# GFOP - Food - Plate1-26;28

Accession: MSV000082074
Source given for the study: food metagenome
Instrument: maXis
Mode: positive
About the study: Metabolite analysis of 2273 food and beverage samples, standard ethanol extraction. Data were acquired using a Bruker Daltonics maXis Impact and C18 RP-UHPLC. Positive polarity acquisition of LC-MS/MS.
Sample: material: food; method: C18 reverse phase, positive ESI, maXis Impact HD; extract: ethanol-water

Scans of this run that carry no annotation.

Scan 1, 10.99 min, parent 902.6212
99.0804 13
117.0916 30
157.1210 13
215.1439 13
389.2563 22
447.2905 23
505.3371 20
601.5302 17
621.4163 22
679.4648 16
737.5084 13
796.5527 17
902.6235 999

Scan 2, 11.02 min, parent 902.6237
157.1033 18
175.1326 15
389.2603 17
447.2939 20
505.3353 18
563.3798 33
599.5115 19
601.5276 55
737.5007 29
902.6221 999

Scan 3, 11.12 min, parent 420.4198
146.9766 31
151.1358 58
168.1379 85
321.1485 56
332.3286 121
333.3401 32
334.3499 30
420.4205 999

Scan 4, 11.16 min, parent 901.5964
87.0429 30
200.1246 22
417.2412 18
533.3345 29
575.4958 16
591.3743 41
649.4164 33
707.4550 35
708.4568 24
901.5970 999

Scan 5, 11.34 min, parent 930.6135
87.0445 16
99.0807 15
164.0113 18
200.1208 17
417.2580 14
475.2856 27
533.3236 14
591.3817 13
599.5143 11
649.4070 23
707.4569 22
762.5076 42
763.4799 23
765.4951 19
928.1367 16
928.6588 15
930.6166 999

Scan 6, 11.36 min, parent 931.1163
157.1218 26
164.0068 36
417.2449 19
533.3308 17
599.5030 21
601.5116 20
621.4882 20
719.4581 17
762.5013 56
763.4818 17
763.5256 27
765.4929 18
881.5725 17
928.6512 17
929.1374 20
931.1198 999

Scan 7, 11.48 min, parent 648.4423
174.0617 23
380.2431 22
380.7464 25
467.3105 27
505.3314 21
632.4250 21
648.4411 999

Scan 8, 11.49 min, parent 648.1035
282.3135 22
351.2245 23
467.3065 18
481.3096 17
505.3342 28
510.3251 21
563.3720 25
648.1050 999

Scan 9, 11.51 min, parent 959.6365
99.0784 17
475.2947 25
533.3284 19
591.3734 23
707.4484 19
765.4908 17
823.5461 15
881.5740 24
957.1573 20
959.6374 999

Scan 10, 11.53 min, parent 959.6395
157.1221 16
200.1237 25
475.2874 40
533.3293 18
707.4594 40
765.4980 26
881.5756 19
959.6398 999

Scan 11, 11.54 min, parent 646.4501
380.2461 733
409.7654 733
438.2875 688
525.3550 688
632.0850 999

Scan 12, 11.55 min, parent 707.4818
599.5117 42
639.4984 999
640.5015 400
641.5031 96

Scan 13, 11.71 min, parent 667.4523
311.2937 20
417.2451 21
447.3004 20
467.3286 19
651.4362 24
664.5198 19
665.5319 27
667.4504 999

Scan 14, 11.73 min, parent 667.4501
217.0922 16
389.2490 14
447.2973 18
621.4313 15
651.4357 16
651.7714 17
667.4508 999

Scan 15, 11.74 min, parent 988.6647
820.6344 32
986.1850 36
986.6946 27
988.6622 999

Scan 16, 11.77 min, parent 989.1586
591.3736 32
820.6301 76
989.1641 999

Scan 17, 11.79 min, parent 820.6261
262.2503 5
820.6280 999

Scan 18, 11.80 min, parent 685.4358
685.2272 7
685.4354 999

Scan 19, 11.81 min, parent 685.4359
685.2570 5
685.4359 999

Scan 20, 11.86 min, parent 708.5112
439.2062 119
495.2660 685
496.2681 217
551.3304 932
552.3316 375
553.3418 59
607.3932 999
608.3916 478
609.3980 100
663.4526 927
664.4573 430
665.4539 110
687.4800 50

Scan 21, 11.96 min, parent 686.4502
165.0910 23
423.2585 26
533.3187 27
615.5012 21
616.5005 24
651.4321 24
670.7773 29
671.1176 34
671.4528 24
683.4352 23
686.4504 999

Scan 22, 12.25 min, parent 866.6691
583.2511 42
607.2496 37
641.5174 42
642.5051 17
863.4938 369
864.4974 169
866.6703 999

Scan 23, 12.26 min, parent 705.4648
641.5120 263
642.5101 114
690.1291 83
705.4655 999

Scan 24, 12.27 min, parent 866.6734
583.2607 25
607.2504 31
642.5216 24
863.4918 550
864.4941 244
866.6716 999

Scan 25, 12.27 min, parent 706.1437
551.3273 35
641.5134 181
642.5172 61
690.1253 65
690.4518 40
690.8114 36
706.1401 999

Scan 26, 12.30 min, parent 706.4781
117.0912 28
351.2256 31
641.5197 72
706.4811 999

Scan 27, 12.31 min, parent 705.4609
429.3669 107
467.3023 109
496.3238 115
641.5153 183
705.4615 999

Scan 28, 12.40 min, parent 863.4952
583.2554 58
607.2525 59
608.2536 20
641.5135 28
861.4704 27
863.4947 999

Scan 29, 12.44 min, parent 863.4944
583.2521 52
607.2542 44
641.5163 46
861.4792 42
863.4944 999

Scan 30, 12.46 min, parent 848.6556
845.5023 18
848.6595 999

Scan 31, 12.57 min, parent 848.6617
845.0633 12
845.5120 12
845.5649 12
848.6582 999

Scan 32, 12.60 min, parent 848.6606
844.5469 13
845.0605 19
845.5036 12
848.6597 999

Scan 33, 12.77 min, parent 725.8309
164.0110 44
429.3679 50
467.3117 50
685.4296 75
725.8299 999

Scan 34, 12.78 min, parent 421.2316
146.9911 603
421.2366 999

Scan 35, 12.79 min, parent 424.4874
367.3626 114
368.3591 34
424.4883 999

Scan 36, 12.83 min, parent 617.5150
475.9838 474
477.9904 567
540.0084 715
558.0157 703
617.5076 999

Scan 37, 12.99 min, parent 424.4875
367.3601 106
368.3635 31
424.4882 999

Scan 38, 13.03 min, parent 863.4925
583.2556 47
584.2600 12
607.2555 53
608.2560 23
641.5125 45
642.5230 14
861.4868 20
863.4918 999

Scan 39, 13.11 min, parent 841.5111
184.0723 41
353.2666 119
377.2657 50
579.2812 146
603.2796 50
615.4956 999
616.4998 405
617.5112 571
618.5146 175
619.5189 44
839.4926 150
841.5082 314

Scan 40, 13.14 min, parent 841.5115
353.2681 151
377.2652 58
579.2816 149
580.2820 40
583.2544 59
603.2795 54
615.4965 999
616.4995 453
617.5106 721
618.5146 244
839.4927 484
841.5092 388
